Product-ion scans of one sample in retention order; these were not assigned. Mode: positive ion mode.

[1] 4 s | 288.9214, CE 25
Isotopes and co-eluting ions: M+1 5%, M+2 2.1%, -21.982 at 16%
| m/z | rel. int. |
|---|---|
| 90.9769 | 100 |
| 220.9341 | 59 |

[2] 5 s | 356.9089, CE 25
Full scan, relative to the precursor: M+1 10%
| m/z | rel. int. |
|---|---|
| 80.9482 | 3 |
| 90.9770 | 62 |
| 158.9638 | 5 |
| 220.9342 | 100 |
| 226.9522 | 3 |
| 288.9214 | 47 |
| 328.8598 | 4 |

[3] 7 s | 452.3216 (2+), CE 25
| m/z | rel. int. |
|---|---|
| 80.9480 | 12 |
| 82.9455 | 10 |
| 89.0598 | 25 |
| 90.9769 | 88 |
| 107.9669 | 23 |
| 132.7475 | 10 |
| 133.0854 | 9 |
| 140.3539 | 9 |
| 145.1219 | 85 |
| 147.4434 | 9 |
| 155.0698 | 33 |
| 163.1327 | 100 |
| 215.8110 | 13 |
| 217.1068 | 40 |
| 239.1486 | 28 |
| 255.1582 | 26 |
| 261.1323 | 12 |
| 273.1693 | 27 |
| 315.8459 | 10 |
| 316.8674 | 17 |
| 317.1949 | 86 |
| 365.8011 | 31 |

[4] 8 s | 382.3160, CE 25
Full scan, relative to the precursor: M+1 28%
| m/z | rel. int. |
|---|---|
| 80.9482 | 28 |
| 90.9771 | 25 |
| 103.0758 | 9 |
| 184.8870 | 25 |
| 246.8591 | 36 |
| 246.9465 | 6 |
| 264.8691 | 30 |
| 294.8765 | 6 |
| 297.8803 | 6 |
| 297.9879 | 5 |
| 314.8459 | 100 |
| 359.0280 | 19 |
| 360.0299 | 7 |
| 367.7754 | 5 |
| 382.3155 | 8 |

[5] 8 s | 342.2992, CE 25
| m/z | rel. int. |
|---|---|
| 80.9482 | 63 |
| 82.9453 | 67 |
| 90.9770 | 100 |
| 130.1376 | 22 |
| 152.9467 | 78 |
| 164.9215 | 33 |
| 170.9574 | 66 |
| 232.9290 | 31 |
| 276.8664 | 21 |
| 282.9056 | 50 |
| 295.8925 | 25 |
| 300.0609 | 42 |
| 300.2594 | 34 |

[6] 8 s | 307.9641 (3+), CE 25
| m/z | rel. int. |
|---|---|
| 90.9771 | 67 |
| 107.9669 | 11 |
| 162.4504 | 11 |
| 202.8954 | 30 |
| 213.9090 | 27 |
| 220.9055 | 84 |
| 225.9111 | 16 |
| 226.8921 | 38 |
| 238.9165 | 25 |
| 243.9211 | 100 |
| 244.9030 | 32 |
| 258.8927 | 15 |
| 261.9318 | 17 |
| 262.8867 | 17 |
| 266.9303 | 20 |
| 273.1316 | 11 |
| 284.9366 | 36 |
| 285.0085 | 13 |
| 290.2467 | 10 |
| 325.8724 | 12 |
| 355.6689 | 10 |
| 784.7390 | 10 |

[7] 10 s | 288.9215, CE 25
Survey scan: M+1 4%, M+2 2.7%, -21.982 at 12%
| m/z | rel. int. |
|---|---|
| 90.9770 | 100 |
| 220.9341 | 55 |

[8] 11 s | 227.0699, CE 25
| m/z | rel. int. |
|---|---|
| 84.9601 | 38 |
| 90.9770 | 100 |
| 102.9706 | 6 |
| 125.0960 | 3 |
| 125.9862 | 20 |
| 143.9966 | 31 |
| 158.9638 | 18 |
| 162.0072 | 4 |
| 163.0273 | 9 |
| 167.0126 | 7 |
| 186.0430 | 4 |
| 189.1121 | 2 |
| 191.1075 | 2 |

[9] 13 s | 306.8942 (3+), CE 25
| m/z | rel. int. |
|---|---|
| 79.2242 | 2 |
| 88.1124 | 10 |
| 90.9770 | 100 |
| 107.9677 | 3 |
| 118.5630 | 2 |
| 158.9639 | 11 |
| 164.9201 | 4 |
| 195.5376 | 2 |
| 210.4313 | 2 |
| 216.1804 | 3 |
| 216.8994 | 6 |
| 238.9072 | 18 |
| 242.8877 | 2 |
| 246.8594 | 5 |
| 260.8863 | 9 |
| 264.8701 | 6 |
| 266.8923 | 4 |
| 289.1801 | 9 |
| 309.5991 | 2 |
| 363.4858 | 2 |

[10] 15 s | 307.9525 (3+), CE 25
| m/z | rel. int. |
|---|---|
| 90.9769 | 58 |
| 136.9030 | 13 |
| 192.2198 | 13 |
| 202.8947 | 28 |
| 216.1099 | 21 |
| 220.9059 | 91 |
| 225.9114 | 21 |
| 226.8926 | 65 |
| 238.9173 | 20 |
| 242.9084 | 17 |
| 243.9215 | 100 |
| 244.9033 | 54 |
| 258.8951 | 21 |
| 261.9308 | 14 |
| 262.8878 | 13 |
| 266.9308 | 37 |
| 267.9203 | 14 |
| 275.8980 | 13 |
| 284.9377 | 50 |
| 307.9529 | 19 |
| 405.7894 | 14 |
| 602.0740 | 14 |

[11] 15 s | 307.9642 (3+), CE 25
| m/z | rel. int. |
|---|---|
| 90.9770 | 100 |
| 130.9576 | 10 |
| 165.6767 | 10 |
| 202.8955 | 34 |
| 214.2371 | 27 |
| 220.9058 | 78 |
| 220.9285 | 12 |
| 225.9116 | 12 |
| 226.8925 | 47 |
| 238.9176 | 12 |
| 243.9219 | 69 |
| 244.9039 | 34 |
| 258.8934 | 16 |
| 261.9301 | 9 |
| 262.8878 | 13 |
| 266.9290 | 28 |
| 267.9207 | 10 |
| 284.9367 | 31 |
| 285.0094 | 11 |
| 290.1796 | 15 |
| 290.2120 | 14 |
| 800.2839 | 10 |

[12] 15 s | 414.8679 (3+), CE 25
| m/z | rel. int. |
|---|---|
| 80.9484 | 17 |
| 85.4848 | 4 |
| 89.0603 | 8 |
| 90.9770 | 23 |
| 91.0579 | 7 |
| 107.9666 | 4 |
| 119.0855 | 100 |
| 133.0863 | 10 |
| 164.9203 | 5 |
| 182.3647 | 4 |
| 202.5516 | 4 |
| 217.0818 | 6 |
| 217.8819 | 4 |
| 220.9341 | 45 |
| 278.8928 | 31 |
| 288.9216 | 44 |
| 344.9773 | 16 |
| 346.8732 | 4 |
| 347.0406 | 5 |
| 355.0698 | 9 |
| 396.4846 | 4 |
| 793.9258 | 4 |

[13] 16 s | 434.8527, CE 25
| m/z | rel. int. |
|---|---|
| 80.9482 | 46 |
| 90.9769 | 100 |
| 106.9507 | 13 |
| 166.1905 | 8 |
| 184.8884 | 12 |
| 190.8030 | 8 |
| 220.9340 | 96 |
| 270.8968 | 8 |
| 288.9218 | 49 |
| 298.8671 | 17 |
| 308.8107 | 14 |
| 338.3157 | 8 |
| 366.8616 | 15 |

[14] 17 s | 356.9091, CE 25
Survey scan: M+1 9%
| m/z | rel. int. |
|---|---|
| 80.9482 | 2 |
| 90.9770 | 60 |
| 158.9640 | 3 |
| 220.9341 | 100 |
| 226.9517 | 2 |
| 288.9214 | 47 |
| 328.8643 | 3 |

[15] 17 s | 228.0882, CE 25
| m/z | rel. int. |
|---|---|
| 81.0699 | 23 |
| 83.0858 | 23 |
| 84.9599 | 42 |
| 90.9770 | 100 |
| 91.9802 | 26 |
| 95.0856 | 42 |
| 109.1011 | 40 |
| 125.9862 | 30 |
| 143.9962 | 52 |
| 145.0000 | 22 |
| 145.9536 | 26 |
| 163.9647 | 94 |
| 168.9630 | 49 |
| 169.0853 | 24 |
| 175.1479 | 95 |
| 186.9808 | 30 |
| 193.1221 | 22 |
| 193.1585 | 66 |
| 210.1505 | 23 |
| 211.0963 | 37 |
| 211.1323 | 25 |
| 211.1681 | 30 |

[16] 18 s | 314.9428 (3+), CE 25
| m/z | rel. int. |
|---|---|
| 80.9485 | 11 |
| 90.9770 | 27 |
| 139.1119 | 13 |
| 184.8884 | 56 |
| 185.1174 | 13 |
| 203.1275 | 81 |
| 214.6245 | 12 |
| 224.9218 | 7 |
| 232.8902 | 11 |
| 246.8591 | 78 |
| 246.9462 | 10 |
| 250.9005 | 67 |
| 259.1902 | 45 |
| 264.8696 | 67 |
| 268.9109 | 100 |
| 273.9172 | 14 |
| 280.2353 | 18 |
| 286.9223 | 9 |
| 287.8863 | 15 |
| 291.9272 | 10 |
| 298.2461 | 24 |
| 306.9183 | 7 |

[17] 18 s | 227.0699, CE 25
| m/z | rel. int. |
|---|---|
| 84.9601 | 28 |
| 90.9770 | 100 |
| 102.9704 | 5 |
| 125.0960 | 2 |
| 125.9862 | 14 |
| 143.9966 | 23 |
| 158.9638 | 17 |
| 162.0073 | 3 |
| 163.0274 | 7 |
| 167.0125 | 5 |
| 186.0434 | 3 |
| 191.1071 | 3 |

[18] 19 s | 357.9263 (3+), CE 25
| m/z | rel. int. |
|---|---|
| 80.0914 | 6 |
| 82.9450 | 6 |
| 90.9769 | 28 |
| 142.0998 | 5 |
| 152.9471 | 11 |
| 169.7680 | 6 |
| 220.9341 | 16 |
| 221.9370 | 18 |
| 246.1615 | 7 |
| 289.9252 | 23 |
| 290.0086 | 6 |
| 298.8764 | 100 |
| 298.9150 | 9 |
| 316.8862 | 10 |
| 339.9023 | 13 |
| 542.3627 | 5 |
| 586.5396 | 6 |
| 940.1458 | 6 |

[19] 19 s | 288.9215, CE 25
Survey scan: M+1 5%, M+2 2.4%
| m/z | rel. int. |
|---|---|
| 90.9769 | 100 |
| 220.9340 | 58 |

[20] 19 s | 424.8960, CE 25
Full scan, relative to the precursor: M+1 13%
| m/z | rel. int. |
|---|---|
| 80.9478 | 3 |
| 83.0859 | 3 |
| 90.9770 | 52 |
| 96.9223 | 3 |
| 133.0854 | 2 |
| 158.9638 | 4 |
| 216.0297 | 2 |
| 220.9341 | 100 |
| 226.9508 | 3 |
| 288.9214 | 73 |
| 328.8618 | 5 |
| 356.8484 | 8 |
| 374.8606 | 3 |
| 378.8395 | 3 |

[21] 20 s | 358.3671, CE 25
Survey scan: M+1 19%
| m/z | rel. int. |
|---|---|
| 80.9481 | 1 |
| 83.0859 | 1 |
| 90.9771 | 6 |
| 116.0526 | 1 |
| 116.9812 | 1 |
| 161.0177 | 1 |
| 170.9573 | 1 |
| 184.8884 | 1 |
| 220.9340 | 3 |
| 221.9390 | 1 |
| 289.9271 | 1 |
| 290.9264 | 1 |
| 290.9776 | 1 |
| 293.0111 | 1 |
| 298.8765 | 5 |
| 340.3596 | 1 |
| 358.3674 | 100 |

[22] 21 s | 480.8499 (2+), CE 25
| m/z | rel. int. |
|---|---|
| 80.9481 | 13 |
| 90.9770 | 84 |
| 96.1366 | 7 |
| 101.4977 | 7 |
| 122.2556 | 8 |
| 219.7731 | 9 |
| 220.9333 | 31 |
| 262.9221 | 25 |
| 282.9043 | 100 |
| 300.9150 | 29 |
| 323.8199 | 9 |
| 350.8909 | 68 |
| 362.8807 | 9 |
| 368.5905 | 10 |
| 412.8623 | 35 |
| 453.8836 | 9 |
| 590.1445 | 9 |

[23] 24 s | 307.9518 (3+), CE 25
| m/z | rel. int. |
|---|---|
| 90.9767 | 65 |
| 170.9713 | 14 |
| 171.2066 | 14 |
| 184.8851 | 16 |
| 202.8952 | 39 |
| 216.5980 | 15 |
| 220.9057 | 100 |
| 224.8979 | 20 |
| 226.8925 | 69 |
| 238.9152 | 28 |
| 243.9218 | 84 |
| 244.9032 | 61 |
| 258.8939 | 36 |
| 266.9284 | 55 |
| 267.9187 | 19 |
| 273.1338 | 19 |
| 284.9370 | 53 |
| 285.0080 | 19 |
| 290.2471 | 19 |
| 307.9534 | 17 |
| 589.6387 | 15 |
| 812.5573 | 16 |

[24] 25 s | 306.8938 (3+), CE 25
| m/z | rel. int. |
|---|---|
| 79.1631 | 2 |
| 88.1121 | 4 |
| 90.9770 | 100 |
| 107.9666 | 2 |
| 109.1012 | 3 |
| 114.6286 | 2 |
| 126.1262 | 2 |
| 158.9638 | 11 |
| 164.9192 | 4 |
| 208.1194 | 2 |
| 216.8990 | 8 |
| 238.9070 | 22 |
| 246.8586 | 6 |
| 260.8849 | 8 |
| 264.8691 | 5 |
| 266.8911 | 6 |
| 271.1684 | 2 |
| 275.1996 | 3 |
| 289.1779 | 7 |
| 289.2145 | 3 |
| 289.2507 | 3 |
| 729.2869 | 2 |

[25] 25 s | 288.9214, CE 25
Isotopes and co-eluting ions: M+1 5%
| m/z | rel. int. |
|---|---|
| 90.9770 | 100 |
| 220.9341 | 62 |

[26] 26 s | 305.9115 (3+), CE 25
| m/z | rel. int. |
|---|---|
| 80.9479 | 4 |
| 90.9770 | 40 |
| 98.0250 | 3 |
| 107.9669 | 100 |
| 215.3909 | 3 |
| 220.9340 | 42 |
| 222.8997 | 8 |
| 240.9098 | 14 |
| 263.9263 | 4 |
| 264.8471 | 6 |
| 271.1221 | 4 |
| 282.9585 | 6 |
| 288.1967 | 9 |
| 405.9035 | 4 |

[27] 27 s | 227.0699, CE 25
| m/z | rel. int. |
|---|---|
| 84.9601 | 29 |
| 90.9770 | 100 |
| 102.9705 | 5 |
| 125.0962 | 2 |
| 125.9862 | 16 |
| 143.9966 | 24 |
| 158.9638 | 16 |
| 162.0071 | 3 |
| 163.0274 | 8 |
| 167.0125 | 5 |
| 186.0423 | 3 |
| 191.1060 | 3 |

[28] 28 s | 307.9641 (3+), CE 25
| m/z | rel. int. |
|---|---|
| 80.9475 | 11 |
| 90.9771 | 100 |
| 93.6392 | 10 |
| 202.8950 | 35 |
| 220.9055 | 74 |
| 225.9119 | 21 |
| 226.8922 | 67 |
| 238.9152 | 19 |
| 242.9056 | 27 |
| 243.9211 | 98 |
| 244.9034 | 45 |
| 259.9740 | 12 |
| 262.8875 | 18 |
| 266.9303 | 42 |
| 267.9177 | 20 |
| 284.9376 | 44 |
| 379.9260 | 11 |

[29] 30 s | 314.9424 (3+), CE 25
| m/z | rel. int. |
|---|---|
| 90.9769 | 14 |
| 139.1116 | 10 |
| 164.9201 | 7 |
| 184.8888 | 33 |
| 185.1170 | 10 |
| 203.1272 | 61 |
| 214.5168 | 7 |
| 214.5391 | 8 |
| 232.8920 | 7 |
| 246.8588 | 48 |
| 246.9447 | 8 |
| 250.9005 | 68 |
| 259.1899 | 36 |
| 264.8691 | 37 |
| 268.9111 | 100 |
| 273.9171 | 10 |
| 280.2338 | 17 |
| 286.9216 | 10 |
| 287.8858 | 10 |
| 291.9261 | 12 |
| 298.2455 | 18 |
| 310.9566 | 6 |

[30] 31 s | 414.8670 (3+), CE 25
| m/z | rel. int. |
|---|---|
| 80.9481 | 27 |
| 81.5558 | 5 |
| 89.0600 | 12 |
| 90.9768 | 29 |
| 91.0578 | 5 |
| 119.0856 | 100 |
| 133.0861 | 11 |
| 146.6241 | 5 |
| 216.1096 | 8 |
| 220.9343 | 58 |
| 275.1522 | 4 |
| 278.8938 | 32 |
| 288.9207 | 60 |
| 344.9763 | 21 |
| 347.0413 | 7 |
| 355.0684 | 8 |
| 355.5060 | 4 |
| 400.0214 | 5 |
| 1226.1178 | 5 |

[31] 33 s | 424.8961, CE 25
| m/z | rel. int. |
|---|---|
| 80.9481 | 3 |
| 90.9770 | 52 |
| 95.0857 | 5 |
| 96.9213 | 3 |
| 102.1277 | 3 |
| 113.0594 | 3 |
| 220.9341 | 100 |
| 226.9520 | 2 |
| 239.1483 | 3 |
| 288.9212 | 76 |
| 328.8616 | 4 |
| 356.8474 | 6 |
| 374.8582 | 5 |
| 378.8389 | 3 |

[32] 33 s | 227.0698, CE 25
| m/z | rel. int. |
|---|---|
| 84.9601 | 30 |
| 90.9769 | 100 |
| 102.9706 | 5 |
| 125.9862 | 13 |
| 143.9965 | 24 |
| 145.0169 | 2 |
| 158.9638 | 16 |
| 162.0070 | 3 |
| 163.0275 | 7 |
| 167.0126 | 5 |
| 186.0430 | 3 |
| 191.1062 | 2 |

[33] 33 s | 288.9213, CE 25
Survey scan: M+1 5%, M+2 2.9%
| m/z | rel. int. |
|---|---|
| 90.9769 | 100 |
| 220.9341 | 59 |

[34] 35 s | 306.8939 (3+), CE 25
| m/z | rel. int. |
|---|---|
| 90.9770 | 100 |
| 158.9637 | 9 |
| 216.8989 | 10 |
| 238.9070 | 20 |
| 246.8594 | 3 |
| 260.8859 | 7 |
| 264.8691 | 2 |
| 289.1795 | 8 |

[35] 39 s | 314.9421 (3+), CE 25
| m/z | rel. int. |
|---|---|
| 80.9482 | 7 |
| 90.9766 | 11 |
| 121.1015 | 6 |
| 139.1112 | 10 |
| 164.9198 | 7 |
| 184.8883 | 21 |
| 203.1273 | 48 |
| 206.9113 | 7 |
| 214.8524 | 6 |
| 224.9207 | 9 |
| 232.8901 | 10 |
| 246.8587 | 27 |
| 246.9433 | 7 |
| 250.9005 | 74 |
| 259.1906 | 32 |
| 264.8690 | 27 |
| 268.9111 | 100 |
| 273.9176 | 9 |
| 280.2336 | 14 |
| 287.8850 | 6 |
| 291.9270 | 17 |
| 298.2444 | 15 |

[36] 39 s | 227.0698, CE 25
| m/z | rel. int. |
|---|---|
| 84.9601 | 33 |
| 90.9769 | 100 |
| 102.9704 | 6 |
| 125.0961 | 3 |
| 125.9862 | 16 |
| 143.9966 | 24 |
| 158.9639 | 18 |
| 162.0069 | 4 |
| 163.0274 | 8 |
| 167.0127 | 6 |
| 186.0428 | 3 |
| 189.1122 | 2 |
| 191.1067 | 2 |

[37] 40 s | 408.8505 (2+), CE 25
| m/z | rel. int. |
|---|---|
| 80.9482 | 100 |
| 86.2985 | 4 |
| 90.9770 | 41 |
| 107.9664 | 11 |
| 126.5493 | 5 |
| 158.9641 | 10 |
| 164.9201 | 8 |
| 195.1211 | 5 |
| 204.9553 | 10 |
| 216.0677 | 8 |
| 220.9339 | 9 |
| 226.9503 | 6 |
| 232.9091 | 13 |
| 272.9432 | 9 |
| 278.8909 | 11 |
| 282.9039 | 25 |
| 300.9133 | 8 |
| 340.8643 | 32 |
| 350.8274 | 5 |
| 350.8932 | 20 |
| 493.0974 | 4 |
| 605.6705 | 5 |

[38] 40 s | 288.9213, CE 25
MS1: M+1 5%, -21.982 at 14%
| m/z | rel. int. |
|---|---|
| 90.9769 | 100 |
| 220.9340 | 57 |

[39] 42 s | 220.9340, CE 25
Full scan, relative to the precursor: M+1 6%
| m/z | rel. int. |
|---|---|
| 90.9769 | 100 |

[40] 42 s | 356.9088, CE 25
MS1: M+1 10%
| m/z | rel. int. |
|---|---|
| 80.9482 | 3 |
| 90.9769 | 64 |
| 158.9637 | 4 |
| 220.9341 | 100 |
| 226.9510 | 2 |
| 288.9212 | 45 |
| 328.8628 | 4 |

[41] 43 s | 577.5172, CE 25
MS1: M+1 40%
| m/z | rel. int. |
|---|---|
| 81.0704 | 16 |
| 83.0858 | 14 |
| 85.1014 | 7 |
| 90.9767 | 7 |
| 95.0859 | 22 |
| 97.1012 | 10 |
| 109.0820 | 3 |
| 109.1009 | 11 |
| 111.1166 | 4 |
| 121.1014 | 5 |
| 123.1163 | 6 |
| 135.1156 | 6 |
| 149.1318 | 4 |
| 216.8304 | 5 |
| 221.2226 | 4 |
| 239.0953 | 4 |
| 239.2356 | 7 |
| 247.2427 | 6 |
| 265.2520 | 10 |
| 288.9211 | 5 |
| 531.9517 | 3 |
| 577.5148 | 100 |

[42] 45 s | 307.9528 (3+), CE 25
| m/z | rel. int. |
|---|---|
| 80.9482 | 100 |
| 82.9452 | 17 |
| 96.9215 | 2 |
| 184.8311 | 3 |
| 202.8938 | 2 |
| 215.7814 | 3 |
| 220.8523 | 3 |
| 220.9059 | 6 |
| 224.8962 | 7 |
| 242.9062 | 13 |
| 243.9218 | 6 |
| 250.8038 | 6 |
| 260.9176 | 3 |
| 261.8794 | 3 |
| 263.2347 | 2 |
| 273.1325 | 3 |
| 285.0088 | 3 |
| 290.2138 | 2 |
| 292.0544 | 2 |
| 303.2431 | 2 |
| 759.6312 | 2 |
| 876.8537 | 2 |

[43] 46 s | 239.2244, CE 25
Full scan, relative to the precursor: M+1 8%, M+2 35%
| m/z | rel. int. |
|---|---|
| 102.1279 | 100 |

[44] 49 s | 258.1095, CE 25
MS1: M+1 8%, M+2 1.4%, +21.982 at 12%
| m/z | rel. int. |
|---|---|
| 86.0968 | 2 |
| 104.1072 | 100 |
| 124.9998 | 4 |
| 184.0730 | 5 |
| 258.1096 | 48 |

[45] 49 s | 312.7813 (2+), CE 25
| m/z | rel. int. |
|---|---|
| 80.9482 | 100 |
| 85.1015 | 2 |
| 95.0860 | 3 |
| 109.1013 | 2 |
| 138.9062 | 9 |
| 160.0345 | 3 |
| 176.0656 | 2 |
| 177.0691 | 3 |
| 181.0092 | 4 |
| 196.8648 | 32 |
| 254.8227 | 12 |
| 271.2254 | 6 |

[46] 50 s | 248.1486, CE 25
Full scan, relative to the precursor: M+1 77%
| m/z | rel. int. |
|---|---|
| 80.9482 | 18 |
| 85.0288 | 36 |
| 86.0319 | 2 |
| 87.0441 | 2 |
| 96.9221 | 7 |
| 103.0393 | 5 |
| 104.0083 | 3 |
| 112.8958 | 21 |
| 117.9875 | 6 |
| 118.0860 | 2 |
| 120.0032 | 4 |
| 145.0487 | 4 |
| 159.9954 | 21 |
| 180.0030 | 6 |
| 188.9922 | 5 |
| 189.0750 | 19 |
| 189.1004 | 4 |
| 202.1047 | 2 |
| 205.9849 | 3 |
| 207.0424 | 2 |
| 231.0861 | 2 |
| 248.1485 | 100 |

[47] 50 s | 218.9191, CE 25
| m/z | rel. int. |
|---|---|
| 80.9483 | 2 |
| 82.9453 | 100 |
| 85.0288 | 44 |
| 86.0321 | 26 |
| 90.9770 | 36 |
| 132.0807 | 2 |
| 159.0650 | 10 |
| 159.0903 | 2 |
| 160.0692 | 17 |
| 202.0859 | 38 |

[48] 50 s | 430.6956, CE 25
| m/z | rel. int. |
|---|---|
| 80.9483 | 32 |
| 82.9453 | 6 |
| 90.9770 | 38 |
| 98.9192 | 5 |
| 104.1072 | 9 |
| 138.9060 | 4 |
| 158.9638 | 72 |
| 160.0343 | 17 |
| 162.0499 | 6 |
| 176.0405 | 15 |
| 176.0657 | 28 |
| 196.8649 | 14 |
| 198.8617 | 11 |
| 210.0498 | 77 |
| 221.0183 | 13 |
| 226.0450 | 17 |
| 226.9510 | 100 |
| 227.0498 | 5 |
| 254.8233 | 7 |
| 256.8203 | 10 |
| 280.0916 | 48 |
| 363.0947 | 4 |

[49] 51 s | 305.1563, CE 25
| m/z | rel. int. |
|---|---|
| 100.9170 | 1 |
| 106.9508 | 1 |
| 120.0031 | 1 |
| 134.0189 | 1 |
| 164.0292 | 9 |
| 169.9856 | 5 |
| 174.0139 | 1 |
| 174.0387 | 1 |
| 176.0406 | 1 |
| 176.0655 | 7 |
| 177.0696 | 2 |
| 178.0242 | 1 |
| 180.0033 | 7 |
| 194.0224 | 1 |
| 237.0333 | 1 |
| 238.0457 | 1 |
| 246.0177 | 3 |
| 246.0716 | 1 |
| 247.0142 | 3 |
| 248.0274 | 1 |
| 264.0811 | 5 |
| 305.1575 | 100 |

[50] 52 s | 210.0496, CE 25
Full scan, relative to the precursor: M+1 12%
| m/z | rel. int. |
|---|---|
| 106.0864 | 1 |
| 146.0185 | 1 |
| 210.0496 | 100 |

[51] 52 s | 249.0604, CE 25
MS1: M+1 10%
| m/z | rel. int. |
|---|---|
| 112.8958 | 4 |
| 117.9878 | 1 |
| 118.0862 | 1 |
| 249.0605 | 100 |

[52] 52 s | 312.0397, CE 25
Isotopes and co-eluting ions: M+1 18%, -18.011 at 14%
| m/z | rel. int. |
|---|---|
| 176.0091 | 3 |
| 176.0412 | 6 |
| 176.0654 | 100 |

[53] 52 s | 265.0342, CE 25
| m/z | rel. int. |
|---|---|
| 122.0712 | 100 |
| 144.0475 | 27 |
| 265.0343 | 11 |

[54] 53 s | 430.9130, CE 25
| m/z | rel. int. |
|---|---|
| 90.9770 | 29 |
| 158.9638 | 57 |
| 160.0341 | 4 |
| 176.0095 | 2 |
| 176.0402 | 8 |
| 176.0655 | 33 |
| 180.0569 | 2 |
| 181.0644 | 22 |
| 192.0396 | 4 |
| 209.9982 | 7 |
| 210.0497 | 100 |
| 226.0231 | 3 |
| 226.0452 | 4 |
| 226.9510 | 83 |
| 227.0230 | 2 |
| 227.0498 | 2 |
| 257.0954 | 9 |
| 273.0905 | 17 |
| 274.0983 | 95 |
| 280.0915 | 5 |
| 363.1321 | 8 |

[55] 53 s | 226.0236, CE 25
| m/z | rel. int. |
|---|---|
| 90.9770 | 98 |
| 138.1279 | 3 |
| 158.9637 | 14 |
| 163.1478 | 2 |
| 167.0311 | 7 |
| 180.1746 | 6 |
| 183.0911 | 6 |
| 184.0732 | 5 |
| 184.0949 | 7 |
| 184.1329 | 7 |
| 211.1226 | 100 |
| 226.0234 | 32 |

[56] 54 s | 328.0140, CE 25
| m/z | rel. int. |
|---|---|
| 89.0600 | 3 |
| 176.0654 | 8 |
| 191.9860 | 3 |
| 192.0155 | 8 |
| 192.0392 | 100 |
| 268.9966 | 4 |

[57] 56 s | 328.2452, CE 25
| m/z | rel. int. |
|---|---|
| 81.0706 | 1 |
| 85.0290 | 2 |
| 89.0601 | 2 |
| 95.0861 | 1 |
| 112.8957 | 2 |
| 122.9244 | 2 |
| 124.9223 | 3 |
| 133.0860 | 2 |
| 150.0546 | 1 |
| 164.0295 | 1 |
| 176.0080 | 1 |
| 176.0651 | 5 |
| 191.9825 | 2 |
| 192.0151 | 6 |
| 192.0392 | 44 |
| 193.0431 | 2 |
| 275.1998 | 2 |
| 283.2643 | 1 |
| 293.2108 | 2 |
| 310.3098 | 1 |
| 311.2019 | 10 |
| 328.2488 | 100 |

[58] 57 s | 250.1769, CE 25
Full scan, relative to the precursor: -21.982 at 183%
| m/z | rel. int. |
|---|---|
| 114.8930 | 3 |
| 250.1770 | 100 |

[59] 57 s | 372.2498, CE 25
| m/z | rel. int. |
|---|---|
| 76.9486 | 1 |
| 106.9500 | 1 |
| 112.8955 | 1 |
| 130.1119 | 1 |
| 133.0848 | 1 |
| 150.9756 | 1 |
| 151.9504 | 1 |
| 164.0283 | 2 |
| 192.0385 | 2 |
| 198.1674 | 1 |
| 236.9048 | 1 |
| 241.9957 | 1 |
| 279.7780 | 1 |
| 325.9644 | 1 |
| 372.2477 | 100 |

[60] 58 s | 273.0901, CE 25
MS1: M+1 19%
| m/z | rel. int. |
|---|---|
| 175.1475 | 1 |
| 193.1591 | 1 |
| 211.1691 | 1 |
| 228.1955 | 2 |
| 273.0900 | 100 |

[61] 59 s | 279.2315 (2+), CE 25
| m/z | rel. int. |
|---|---|
| 80.9482 | 16 |
| 81.0703 | 9 |
| 95.0858 | 12 |
| 104.1072 | 26 |
| 107.0855 | 5 |
| 109.1011 | 10 |
| 119.0853 | 4 |
| 121.1013 | 9 |
| 123.1169 | 7 |
| 127.1119 | 4 |
| 135.0803 | 5 |
| 135.1167 | 7 |
| 137.1323 | 5 |
| 141.1268 | 6 |
| 149.0231 | 31 |
| 149.0954 | 5 |
| 173.1323 | 4 |
| 219.2110 | 5 |
| 221.0181 | 50 |
| 243.2105 | 12 |
| 261.2205 | 20 |
| 279.2320 | 100 |

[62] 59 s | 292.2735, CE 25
| m/z | rel. int. |
|---|---|
| 116.0523 | 1 |
| 162.0498 | 1 |
| 164.0280 | 1 |
| 209.1280 | 4 |
| 218.1278 | 2 |
| 228.2316 | 3 |
| 229.2353 | 3 |
| 230.2383 | 9 |
| 269.0562 | 2 |
| 274.1871 | 1 |
| 274.2162 | 1 |
| 274.2626 | 1 |
| 275.2000 | 3 |
| 292.2742 | 100 |

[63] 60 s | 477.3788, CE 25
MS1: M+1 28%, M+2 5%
| m/z | rel. int. |
|---|---|
| 102.1279 | 100 |

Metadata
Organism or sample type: Homo sapiens
MS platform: ABI Sciex 6600 TripleTOF
Strain: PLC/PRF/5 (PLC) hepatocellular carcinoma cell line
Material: Cultured cells
Genotype: circLARP2 knockout
This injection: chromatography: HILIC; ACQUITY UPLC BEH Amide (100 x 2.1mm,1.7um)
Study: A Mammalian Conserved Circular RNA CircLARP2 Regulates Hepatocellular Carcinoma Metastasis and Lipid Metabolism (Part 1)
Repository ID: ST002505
